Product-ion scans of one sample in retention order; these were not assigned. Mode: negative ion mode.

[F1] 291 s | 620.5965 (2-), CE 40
[96.9683, 2275],[107.0347, 359],[110.0341, 499],[111.0186, 3381],[128.0335, 354],[134.0459, 8130],[135.0496, 223],[158.9243, 1050],[170.0383, 2944],[174.9789, 496],[192.9893, 659],[211.0004, 2057],[221.5327, 315],[221.5580, 232],[272.9561, 364],[304.0341, 189],[305.0166, 668],[322.0435, 204],[323.0283, 202],[328.0445, 548],[380.3853, 167],[382.0481, 236],[469.0511, 560],[478.0585, 221],[535.0730, 877],[553.5663, 242],[565.0768, 189],[571.1291, 211],[591.1045, 290],[608.1044, 190],[620.5967, 10000],[633.0897, 356],[913.1456, 340],[981.7924, 182],[1057.0458, 164],[1071.1498, 364]

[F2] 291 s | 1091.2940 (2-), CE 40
[161.0441, 589],[181.0107, 717],[182.0209, 1326],[219.3101, 1586],[221.0666, 1126],[225.0372, 717],[242.0428, 911],[243.0465, 893],[383.1183, 1688],[387.0894, 638],[405.0994, 591],[545.1733, 533],[851.2413, 534],[881.2475, 1284],[881.7609, 661],[900.2687, 774],[950.2747, 2128],[950.7758, 1449],[951.2710, 544],[981.2970, 2357],[981.7955, 1935],[982.2986, 724],[1031.3027, 5693],[1031.8021, 3865],[1032.2970, 2244],[1032.7985, 602],[1041.2872, 2837],[1041.7883, 1669],[1042.2869, 643],[1073.7830, 621],[1082.2917, 3215],[1082.7941, 2362],[1083.3024, 854],[1091.2959, 10000],[1092.7983, 634],[1640.4998, 482]

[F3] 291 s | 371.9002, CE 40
[78.9578, 7974],[97.8823, 6406],[134.0458, 10000],[235.9255, 9761],[245.1089, 6479],[350.1108, 7993]

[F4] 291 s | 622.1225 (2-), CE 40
[96.9680, 2809],[111.0190, 4860],[128.0339, 903],[134.0460, 10000],[135.0501, 1097],[139.1027, 634],[158.9242, 2637],[170.0380, 2759],[192.9899, 1330],[211.0002, 1735],[217.6541, 9706],[230.8528, 786],[303.4429, 985],[378.6242, 824],[413.9069, 975],[456.1714, 775],[456.9112, 1210],[470.0572, 1102],[600.1271, 2896]

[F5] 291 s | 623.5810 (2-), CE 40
[96.9681, 2260],[110.0350, 963],[111.0184, 8281],[121.1727, 887],[126.0053, 1017],[131.8954, 947],[135.9612, 1238],[211.0014, 1687],[217.6067, 2053],[217.6590, 2277],[224.8042, 1993],[224.8270, 1803],[243.2407, 1052],[265.8610, 1096],[291.5711, 1038],[568.7078, 1176],[623.5820, 10000],[785.6573, 1110],[802.1266, 1078],[833.1907, 1309],[873.7582, 1091]

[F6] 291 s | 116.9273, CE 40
[73.0283, 102],[99.9245, 1641],[100.9248, 161],[116.9276, 10000]

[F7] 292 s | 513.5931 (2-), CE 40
[78.9578, 3289],[96.9683, 1384],[107.0352, 406],[111.0187, 4270],[134.0460, 10000],[135.0492, 230],[174.0409, 530],[192.9896, 257],[211.0005, 2247],[217.0476, 1455],[217.0835, 3643],[261.0739, 3276],[305.0181, 281],[346.0554, 687],[419.0485, 635],[473.0841, 298],[513.5928, 2023],[634.0714, 353],[766.1120, 834]

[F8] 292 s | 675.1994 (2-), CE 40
[97.0283, 508],[99.0075, 7090],[101.0231, 2617],[113.0230, 2786],[117.0180, 720],[119.0338, 927],[131.0336, 772],[141.0189, 486],[143.0337, 718],[161.0444, 1483],[179.0550, 1478],[221.0659, 2416],[382.1107, 1257],[383.1191, 3818],[434.1359, 654],[454.1322, 1061],[463.1366, 1714],[484.1426, 5430],[484.6437, 1183],[485.1452, 421],[515.1611, 2595],[515.6609, 593],[535.1597, 1237],[544.1638, 1526],[545.1715, 2457],[565.1691, 10000],[565.6707, 3018],[566.1732, 547],[594.1702, 478],[615.1774, 1763],[615.6770, 621],[666.1948, 1438],[666.6951, 513],[675.1990, 3560],[707.2241, 1488],[869.2795, 672]

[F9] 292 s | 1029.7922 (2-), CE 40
[161.0444, 809],[179.0546, 475],[182.0213, 1602],[221.0659, 1361],[242.0428, 1121],[268.0591, 456],[383.1189, 1604],[506.1280, 717],[545.1711, 920],[650.1703, 420],[668.1816, 926],[707.2244, 574],[812.2222, 364],[819.7461, 1144],[820.2462, 594],[830.2355, 691],[869.7501, 340],[920.7709, 663],[921.2702, 364],[929.7752, 4824],[930.2742, 2664],[930.7728, 595],[970.7806, 1234],[971.2766, 710],[974.2762, 480],[979.7838, 10000],[980.2821, 5918],[980.7797, 1439],[992.2872, 757],[1020.7833, 1705],[1021.2888, 1042],[1029.7913, 9800],[1136.3290, 538],[1154.3372, 704],[1298.3801, 541],[1316.3877, 450]

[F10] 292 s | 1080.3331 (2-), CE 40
[161.0443, 1750],[179.0548, 941],[221.0659, 3503],[263.0772, 699],[323.0978, 536],[383.1189, 4905],[485.1496, 578],[527.1611, 650],[545.1713, 2703],[707.2252, 1967],[808.2504, 1001],[808.7506, 505],[839.2676, 703],[859.2649, 1032],[859.7673, 548],[868.2678, 711],[869.2777, 1318],[889.2762, 4639],[889.7769, 2465],[890.2729, 503],[920.2941, 1907],[920.7952, 977],[940.2917, 1235],[940.7932, 620],[949.2981, 546],[970.3033, 8926],[970.8019, 5117],[971.2989, 1433],[1020.3109, 1705],[1020.8120, 961],[1021.3181, 916],[1021.8163, 553],[1031.3311, 684],[1071.3250, 1476],[1071.8258, 1044],[1080.3315, 10000]

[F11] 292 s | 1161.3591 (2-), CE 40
[161.0444, 1317],[179.0551, 775],[221.0660, 3130],[263.0770, 611],[365.1082, 468],[383.1190, 4268],[485.1512, 464],[527.1600, 581],[545.1721, 2258],[689.2160, 451],[707.2258, 1747],[869.2785, 1144],[889.2780, 681],[940.2913, 693],[949.2972, 474],[970.3032, 3220],[970.8020, 1938],[971.3022, 486],[1001.3229, 1088],[1001.8197, 612],[1021.3160, 1077],[1021.8198, 530],[1030.3223, 436],[1031.3307, 695],[1051.3289, 6250],[1051.8300, 4331],[1052.3281, 887],[1101.3384, 1256],[1101.8352, 837],[1102.3331, 948],[1102.8472, 459],[1110.8149, 637],[1111.3177, 645],[1152.3508, 1566],[1152.8473, 1047],[1161.3606, 10000]

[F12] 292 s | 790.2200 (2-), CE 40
[113.0232, 1044],[117.0180, 835],[125.0228, 233],[131.0338, 275],[138.9998, 603],[141.0165, 275],[143.0336, 237],[153.0152, 721],[161.0445, 359],[165.0168, 247],[179.0555, 280],[181.0105, 1174],[195.0270, 404],[221.0647, 536],[225.0384, 643],[243.0479, 1453],[303.4484, 291],[383.1184, 556],[387.0891, 656],[405.1013, 793],[545.1699, 326],[549.1450, 323],[567.1547, 436],[576.1602, 464],[607.1856, 231],[626.1685, 4094],[626.6701, 1464],[657.1868, 3428],[657.6875, 888],[707.1956, 10000],[707.6967, 3472],[708.1971, 563],[729.2095, 293]

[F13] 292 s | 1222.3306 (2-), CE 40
[182.0214, 1398],[221.0663, 577],[242.0429, 2246],[268.0592, 544],[383.1186, 760],[545.1729, 385],[707.2263, 307],[830.2375, 195],[869.2795, 233],[932.2594, 323],[962.2777, 715],[962.7817, 292],[1031.3279, 184],[1122.3173, 214],[1153.3014, 323],[1153.8185, 166],[1154.3187, 509],[1154.8245, 177],[1163.3142, 952],[1163.8024, 484],[1172.3279, 1956],[1172.8173, 1052],[1173.3248, 200],[1204.3239, 1853],[1204.8112, 1279],[1205.2875, 299],[1213.3270, 7056],[1213.8175, 3750],[1214.3057, 963],[1222.3315, 10000],[1742.5487, 194],[1802.5460, 464],[1803.5483, 232],[1884.5642, 217],[2184.6230, 474],[2185.5952, 322]

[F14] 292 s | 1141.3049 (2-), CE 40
[161.0442, 277],[182.0213, 1458],[221.0656, 486],[242.0428, 1808],[268.0592, 545],[383.1191, 666],[545.1712, 382],[707.2249, 244],[851.2462, 186],[881.2460, 425],[881.7507, 281],[932.2639, 169],[1031.3146, 190],[1041.2812, 276],[1041.7963, 168],[1072.2753, 218],[1072.7852, 189],[1073.2831, 250],[1073.7783, 172],[1082.2876, 997],[1082.7972, 537],[1091.2961, 2386],[1091.7970, 1453],[1092.2971, 491],[1123.2965, 1338],[1123.7898, 817],[1132.2992, 4421],[1132.7937, 3101],[1133.2689, 663],[1141.3049, 10000],[1580.4670, 166],[1640.5055, 486],[1641.5103, 191],[1722.4891, 169],[2022.5297, 381],[2023.5629, 171]

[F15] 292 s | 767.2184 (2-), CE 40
[113.0231, 1643],[117.0181, 1260],[125.0233, 394],[138.9998, 951],[140.0105, 419],[141.0170, 319],[151.0007, 327],[153.0160, 856],[161.0444, 432],[165.0160, 383],[181.0110, 1440],[195.0277, 448],[217.7329, 883],[217.7596, 933],[221.0659, 754],[225.0376, 876],[243.0485, 1937],[383.1200, 625],[387.0899, 800],[405.0999, 961],[545.1583, 330],[549.1461, 334],[567.1503, 665],[576.1628, 1196],[576.6640, 583],[607.1757, 919],[626.1691, 4846],[626.6699, 1820],[657.1874, 6172],[657.6882, 2155],[667.1744, 369],[707.1954, 10000],[707.6959, 4417],[708.2011, 605],[717.1862, 438],[991.2904, 393]

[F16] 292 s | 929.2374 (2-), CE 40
[138.9998, 481],[140.0105, 4705],[153.0158, 414],[161.0443, 381],[181.0112, 726],[182.0217, 1246],[221.0664, 708],[225.0376, 589],[242.0428, 716],[243.0488, 794],[268.0580, 354],[383.1189, 1030],[387.0895, 503],[405.0990, 385],[545.1656, 368],[567.1530, 391],[719.1950, 440],[738.2214, 739],[738.7079, 440],[769.2325, 443],[788.2209, 2139],[788.7233, 971],[819.2404, 3289],[819.7398, 1548],[829.2272, 589],[869.2482, 6318],[869.7501, 2678],[870.2406, 1238],[879.2343, 3423],[879.7355, 1724],[911.2373, 487],[920.2332, 2327],[920.7291, 1063],[929.2427, 10000],[1256.3909, 343],[1316.3763, 568]

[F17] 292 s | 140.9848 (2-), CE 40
[58.4745, 1510],[72.6796, 1488],[96.9589, 4792],[110.7317, 1602],[119.3158, 1414],[125.9948, 1732],[140.9849, 10000]

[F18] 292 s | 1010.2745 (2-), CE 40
[138.9998, 592],[140.0106, 5073],[143.0326, 579],[153.0157, 548],[161.0440, 685],[181.0111, 1054],[182.0217, 1222],[195.0262, 609],[221.0661, 1210],[225.0373, 994],[242.0426, 992],[243.0482, 1350],[383.1189, 1716],[387.0897, 1075],[405.0985, 836],[545.1718, 671],[567.1546, 520],[800.2275, 789],[819.2421, 1041],[869.2484, 3152],[869.7525, 2223],[870.2480, 996],[900.2653, 3530],[900.7697, 2573],[901.2723, 1276],[950.2751, 6948],[950.7752, 5469],[951.2765, 3113],[960.2584, 2649],[960.7516, 1385],[992.2675, 521],[1001.2632, 2358],[1001.7540, 1315],[1002.2797, 634],[1010.2686, 10000],[1011.7748, 768]

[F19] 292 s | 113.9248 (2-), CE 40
[50.0130, 567],[51.3160, 611],[57.6083, 592],[59.0126, 1058],[68.9945, 1896],[69.9979, 2128],[71.0127, 2157],[71.0490, 1279],[78.0250, 571],[83.6006, 609],[97.9301, 6214],[113.9249, 10000],[173.3710, 714],[178.0079, 605],[197.1427, 718]

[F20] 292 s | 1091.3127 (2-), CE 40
[153.0159, 814],[161.0446, 767],[181.0112, 1028],[182.0218, 1337],[195.0267, 558],[221.0662, 1376],[225.0357, 1367],[242.0431, 591],[243.0484, 1244],[268.0604, 700],[303.4548, 834],[383.1198, 1709],[387.0906, 1312],[405.1039, 1019],[545.1709, 887],[549.1464, 585],[567.1585, 562],[695.4526, 634],[707.2228, 821],[881.2492, 845],[900.2676, 771],[931.2867, 529],[950.2742, 3770],[950.7781, 2479],[981.2921, 4653],[981.7909, 2773],[982.2963, 784],[1031.3011, 10000],[1031.8026, 5884],[1032.2985, 1893],[1040.7719, 718],[1041.2820, 1879],[1041.7959, 1121],[1073.7863, 562],[1082.2836, 3408],[1082.7864, 1771]

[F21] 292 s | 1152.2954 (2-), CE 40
[161.0440, 598],[161.9927, 492],[182.0214, 5474],[204.0041, 998],[221.0656, 1276],[221.1696, 1960],[234.0148, 487],[242.0425, 3074],[268.0586, 1521],[276.0239, 794],[348.0445, 1200],[383.1188, 1382],[510.0988, 751],[544.6086, 486],[545.1708, 781],[668.1746, 707],[707.2281, 743],[852.2292, 519],[971.0392, 466],[1002.2819, 871],[1043.2712, 776],[1052.2765, 2725],[1052.7745, 2479],[1053.2825, 1008],[1093.2892, 2059],[1093.7808, 1633],[1094.2838, 825],[1102.2838, 7710],[1102.7782, 4612],[1103.2781, 3425],[1103.7599, 598],[1134.3094, 578],[1143.2987, 3372],[1143.7882, 2490],[1144.2965, 1493],[1152.2935, 10000]

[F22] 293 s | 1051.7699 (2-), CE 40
[147.0065, 906],[162.2528, 754],[182.0217, 3184],[211.0007, 1432],[217.0460, 1429],[219.8215, 903],[221.0668, 2010],[221.8975, 2037],[221.9202, 1827],[242.0433, 4722],[244.1733, 818],[248.8179, 865],[268.0606, 1564],[383.1204, 1906],[545.1761, 1367],[696.1853, 941],[722.1432, 930],[891.7429, 1271],[892.2390, 1384],[941.7452, 10000],[942.2408, 5957],[991.7456, 5977],[992.2664, 3645],[992.7482, 1925],[1001.2996, 3506],[1001.8183, 1886],[1042.2787, 2029],[1042.7686, 3806],[1043.2755, 1976],[1352.9720, 1113]

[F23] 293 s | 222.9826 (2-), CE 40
[62.5583, 1411],[68.9947, 1987],[92.9945, 10000],[118.8929, 1411],[134.9224, 1675],[150.0376, 1390],[158.9865, 5488],[202.9925, 1742],[250.5887, 1580],[303.4545, 2566],[420.0899, 1501]

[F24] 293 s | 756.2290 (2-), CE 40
[113.0231, 2878],[117.0180, 607],[119.0336, 803],[125.0232, 728],[131.0336, 1071],[143.0335, 852],[161.0443, 1946],[179.0551, 1816],[221.0659, 3289],[263.0765, 914],[383.1190, 4607],[463.1375, 679],[484.1417, 1104],[515.1617, 927],[535.1591, 1394],[544.1636, 2238],[544.6653, 497],[545.1711, 2920],[546.1732, 538],[565.1691, 5449],[565.6704, 1793],[596.1879, 2952],[596.6879, 882],[616.1838, 940],[616.6858, 532],[625.1904, 1145],[646.1962, 10000],[646.6972, 3486],[696.2051, 1423],[696.7074, 486],[697.2110, 592],[707.2260, 1937],[747.2210, 1353],[747.7181, 604],[756.2261, 5762],[869.2776, 1511]

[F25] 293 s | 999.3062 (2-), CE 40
[143.0335, 788],[161.0444, 1964],[179.0551, 969],[219.0503, 751],[221.0659, 3674],[263.0769, 786],[365.1086, 551],[383.1190, 5073],[485.1499, 635],[527.1605, 693],[545.1719, 2766],[707.2253, 2062],[727.2236, 1115],[758.2421, 865],[778.2393, 1109],[778.7421, 535],[787.2451, 906],[808.2499, 6182],[808.7504, 3015],[809.2518, 785],[839.2672, 2421],[839.7689, 1312],[859.2650, 1381],[859.7658, 724],[868.2716, 720],[869.2791, 1328],[889.2766, 10000],[889.7773, 5635],[890.2786, 1449],[939.2856, 1393],[939.7838, 886],[940.2902, 843],[990.3008, 1620],[990.7997, 988],[999.3054, 8862],[1031.3313, 563]

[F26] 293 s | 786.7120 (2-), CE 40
[113.0229, 1186],[140.0106, 4722],[143.0343, 403],[161.0444, 678],[182.0214, 1943],[221.0658, 1171],[242.0429, 2056],[268.0602, 430],[383.1185, 1377],[414.6138, 558],[506.1277, 923],[545.1708, 811],[546.6542, 721],[555.6606, 1232],[576.6655, 3462],[577.1682, 1113],[626.6743, 518],[668.1804, 1941],[669.1784, 402],[677.6895, 1052],[678.1876, 424],[686.6953, 6738],[687.1986, 2500],[687.6954, 470],[707.2166, 598],[727.6955, 1179],[728.1985, 519],[736.7037, 10000],[737.2046, 4219],[737.7088, 740],[777.7076, 778],[786.7120, 6157],[812.2234, 465],[830.2341, 1324],[869.2784, 886],[1154.3417, 1010]

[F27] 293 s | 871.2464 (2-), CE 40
[125.0235, 303],[131.0339, 221],[139.0000, 609],[143.0339, 260],[153.0160, 662],[161.0444, 531],[165.0162, 321],[179.0554, 283],[181.0106, 1232],[195.0268, 452],[221.0663, 854],[225.0369, 942],[243.0483, 1222],[263.0762, 260],[265.0327, 207],[383.1187, 1035],[387.0909, 919],[405.1002, 734],[505.1211, 229],[545.1674, 504],[549.1429, 259],[567.1574, 398],[657.1901, 404],[688.2104, 377],[707.1960, 4690],[707.6965, 1106],[708.2135, 314],[729.2092, 264],[738.2131, 3340],[738.7149, 866],[788.2221, 10000],[788.7239, 3318],[789.2297, 706],[820.7422, 364],[1153.3364, 289]

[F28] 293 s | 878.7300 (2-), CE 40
[129.0181, 560],[131.0331, 612],[140.0106, 5928],[161.0435, 852],[182.0214, 2242],[221.0665, 1382],[234.0132, 781],[242.0424, 2333],[243.0467, 755],[268.0583, 1791],[276.0244, 749],[348.0464, 1685],[383.1174, 1015],[510.0990, 671],[528.1073, 637],[545.1728, 824],[668.6877, 715],[690.1630, 925],[718.6920, 10000],[719.1943, 3032],[746.2017, 580],[768.7009, 5479],[769.2103, 1707],[769.6978, 656],[796.2039, 688],[818.7067, 2634],[819.2092, 1213],[819.7167, 3010],[820.2140, 873],[828.7210, 9282],[829.2216, 3035],[829.7203, 612],[869.7194, 2318],[870.2213, 772],[878.7285, 8057],[1153.3403, 777]

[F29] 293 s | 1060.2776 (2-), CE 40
[161.0440, 247],[182.0213, 1599],[221.0662, 488],[242.0427, 2000],[268.0581, 533],[383.1193, 732],[506.1257, 222],[545.1724, 333],[707.2284, 223],[770.2142, 347],[800.2224, 660],[800.7248, 295],[869.2666, 327],[950.2692, 395],[950.7682, 279],[951.2537, 219],[960.2593, 480],[991.2542, 241],[992.2687, 490],[1001.2676, 933],[1001.7648, 539],[1010.2704, 3081],[1010.7702, 1588],[1011.2640, 536],[1042.2675, 1301],[1042.7725, 837],[1043.2673, 226],[1051.2706, 4399],[1051.7725, 2588],[1052.2722, 804],[1060.2778, 10000],[1418.4122, 238],[1478.4589, 658],[1479.4530, 281],[1860.4934, 246],[1861.4987, 210]

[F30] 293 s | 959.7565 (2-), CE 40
[140.0105, 5273],[161.0445, 930],[179.0544, 663],[182.0214, 2654],[221.0665, 1509],[234.0144, 780],[242.0430, 2411],[268.0586, 2252],[276.0247, 974],[330.0343, 866],[348.0453, 1858],[383.1183, 1501],[387.0903, 650],[510.0992, 920],[528.1098, 775],[545.1732, 735],[690.1633, 815],[749.7102, 712],[799.7189, 9746],[800.2189, 4583],[800.7192, 961],[849.7253, 5771],[850.2230, 2969],[850.7306, 861],[877.2330, 765],[899.7321, 3276],[900.2328, 1760],[900.7404, 3127],[901.2484, 1133],[909.7485, 10000],[910.2497, 5088],[910.7441, 1125],[950.7515, 2573],[951.2576, 1273],[959.7558, 9985],[1315.3904, 1157]

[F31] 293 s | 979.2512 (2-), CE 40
[138.9785, 215],[140.0105, 5820],[161.0441, 268],[182.0212, 1603],[221.0656, 440],[242.0430, 1554],[268.0586, 626],[383.1202, 553],[545.1778, 412],[689.1858, 491],[707.2219, 261],[719.2015, 487],[719.6984, 304],[830.2402, 263],[869.2601, 429],[869.7426, 271],[870.2506, 278],[879.2349, 464],[879.7353, 298],[910.2275, 227],[911.2317, 474],[920.2373, 1011],[920.7406, 450],[929.2424, 3003],[929.7465, 1641],[930.2348, 422],[961.2408, 964],[961.7344, 589],[970.2467, 3938],[970.7441, 2272],[971.2476, 490],[979.2510, 10000],[1154.3417, 219],[1256.3654, 386],[1316.3949, 845],[1317.3966, 219]

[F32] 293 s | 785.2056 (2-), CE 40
[113.0230, 2186],[117.0180, 1425],[139.0002, 1879],[153.0161, 2097],[165.0158, 876],[181.0119, 3149],[195.0268, 1211],[221.0659, 1338],[225.0375, 2583],[243.0476, 3206],[265.0328, 940],[303.4543, 813],[383.1197, 1868],[387.0904, 2937],[405.1027, 2223],[487.1093, 995],[549.1514, 885],[567.1598, 1075],[624.6704, 806],[626.1641, 3264],[626.6760, 1317],[657.1891, 2081],[657.6980, 817],[674.6603, 1298],[675.1728, 1882],[686.7009, 945],[707.1974, 10000],[707.6923, 3335],[725.1703, 960],[734.6998, 1080],[767.1605, 1304],[785.2062, 1818],[1315.3932, 1362],[1316.4021, 894],[1415.3921, 1594],[1535.4404, 2349]

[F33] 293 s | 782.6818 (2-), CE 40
[113.0230, 1372],[171.9452, 2163],[172.9533, 1627],[184.9533, 1298],[212.9479, 1595],[217.7418, 8179],[221.0656, 1122],[274.9866, 1193],[334.0002, 1109],[538.0670, 1128],[591.6266, 1841],[592.1267, 1219],[598.0877, 2308],[601.6447, 1460],[622.6404, 7334],[623.1433, 3669],[642.6379, 1123],[651.6539, 3848],[672.6521, 9336],[673.1514, 5205],[702.1489, 1193],[722.6653, 3987],[723.1664, 2876],[723.6648, 3755],[724.1707, 1345],[732.6759, 7666],[733.1749, 3618],[760.1376, 1940],[761.1512, 1133],[773.6808, 2117],[774.1816, 1088],[782.6793, 10000],[922.1931, 3228],[923.1884, 1183],[1084.2438, 2305],[1246.2960, 1307]

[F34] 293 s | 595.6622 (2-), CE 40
[85.0278, 413],[88.0388, 419],[89.0228, 413],[96.9683, 1057],[99.0074, 1792],[101.0232, 942],[107.0346, 328],[111.0191, 768],[113.0226, 699],[127.0495, 402],[128.0336, 445],[134.0460, 8315],[135.0491, 257],[143.0328, 380],[158.9243, 2605],[176.9345, 383],[192.9896, 295],[210.9994, 257],[221.0654, 748],[225.0874, 253],[272.9574, 942],[303.4448, 338],[323.0270, 426],[328.0439, 291],[383.1190, 1179],[384.9825, 705],[402.9945, 1356],[442.1960, 418],[460.0891, 373],[485.1431, 814],[515.1621, 515],[545.1685, 432],[586.6575, 305],[595.6631, 10000],[603.2647, 278],[788.3344, 632]

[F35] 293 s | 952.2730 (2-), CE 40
[131.0335, 236],[138.9998, 464],[143.0337, 352],[153.0152, 495],[161.0449, 359],[179.0545, 226],[181.0108, 834],[195.0264, 663],[218.5975, 1040],[221.0661, 658],[225.0381, 787],[243.0477, 835],[265.0325, 208],[383.1202, 950],[387.0909, 726],[405.1026, 671],[545.1714, 389],[549.1450, 267],[567.1527, 616],[707.2277, 368],[729.2123, 280],[738.2198, 359],[788.2207, 3396],[788.7227, 1659],[789.2256, 242],[819.2394, 2891],[819.7389, 1237],[820.2410, 232],[869.2494, 10000],[869.7499, 4175],[870.2484, 907],[901.7640, 510],[902.2523, 248],[1315.3865, 258]

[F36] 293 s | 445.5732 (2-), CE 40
[71.2635, 729],[78.9577, 4170],[96.8620, 695],[96.9685, 1152],[111.0185, 4883],[123.5598, 732],[128.8288, 802],[134.0462, 10000],[152.9623, 693],[211.0009, 900],[220.9150, 4189],[249.8545, 727],[445.5740, 1006],[683.4231, 855]

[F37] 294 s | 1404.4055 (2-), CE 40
[217.7034, 1161],[217.7309, 1140],[221.0663, 1896],[242.0431, 665],[383.1195, 2191],[506.1289, 492],[545.1724, 1096],[668.1831, 503],[707.2241, 900],[830.2379, 606],[869.2812, 643],[974.2791, 371],[992.2733, 399],[1154.3390, 584],[1253.8816, 976],[1294.8989, 424],[1295.3865, 484],[1298.3878, 390],[1303.8878, 2274],[1304.3877, 1797],[1304.8829, 895],[1334.8756, 773],[1335.3585, 563],[1335.9065, 388],[1344.8920, 1733],[1345.3887, 2018],[1345.8934, 449],[1353.8975, 6216],[1354.3959, 5146],[1354.9000, 2839],[1355.3998, 453],[1386.4000, 376],[1394.8964, 2991],[1395.3948, 2443],[1395.8967, 1473],[1404.3889, 10000]

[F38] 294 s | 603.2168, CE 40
[78.9579, 1461],[102.0547, 2380],[128.0342, 7500],[142.9907, 1074],[146.0447, 4353],[232.1086, 2316],[263.0485, 918],[343.1418, 1094],[352.0604, 1022],[361.1530, 1087],[478.7226, 1059],[490.1931, 10000],[493.9902, 1004],[586.1807, 983]

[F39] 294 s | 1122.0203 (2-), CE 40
[161.0449, 649],[182.0216, 1947],[199.0721, 1487],[221.0652, 1461],[242.0428, 1351],[268.0588, 998],[328.1141, 719],[342.2512, 641],[348.0470, 891],[383.1191, 1416],[402.9937, 813],[439.2679, 1348],[545.1731, 744],[709.3880, 833],[911.7614, 603],[961.7690, 3523],[962.2697, 2015],[962.7798, 858],[1011.7816, 3171],[1012.2772, 1818],[1012.7928, 627],[1061.7930, 1970],[1062.2861, 1053],[1062.7908, 2639],[1063.2900, 1554],[1071.7996, 5942],[1072.3009, 3513],[1072.8018, 1054],[1103.7762, 1019],[1104.5167, 712],[1112.7838, 2135],[1113.0607, 3083],[1113.2892, 1247],[1113.5283, 2761],[1114.0233, 612],[1122.0250, 10000]

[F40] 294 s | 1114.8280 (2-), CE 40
[153.0168, 515],[161.0442, 534],[179.0549, 456],[181.0111, 979],[195.0273, 646],[205.9376, 392],[218.9760, 2883],[221.0666, 1223],[225.0374, 1216],[243.0481, 1079],[285.7118, 400],[303.4442, 501],[318.3783, 352],[383.1210, 1720],[387.0906, 881],[405.1013, 856],[406.0945, 352],[406.6274, 418],[540.5813, 416],[545.1751, 467],[567.1506, 586],[891.2717, 510],[950.2783, 3542],[950.7853, 1986],[951.2816, 731],[981.2957, 2676],[981.8019, 1543],[1031.3025, 10000],[1031.8021, 6558],[1032.3016, 2834],[1426.9746, 496]

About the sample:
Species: Edwardsiella tarda
Mass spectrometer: Agilent 6470A
Run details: time: 5 h; material: Bacterial cells; medium: M9 minimal medium; strain: ATCC 15947; treatment: exogenous L-arginine; chromatography: Normal phase; Agilent ZORBAX Eclipse Plus C18 (100 x 2.1 mm, 3.5 µm)
Dataset: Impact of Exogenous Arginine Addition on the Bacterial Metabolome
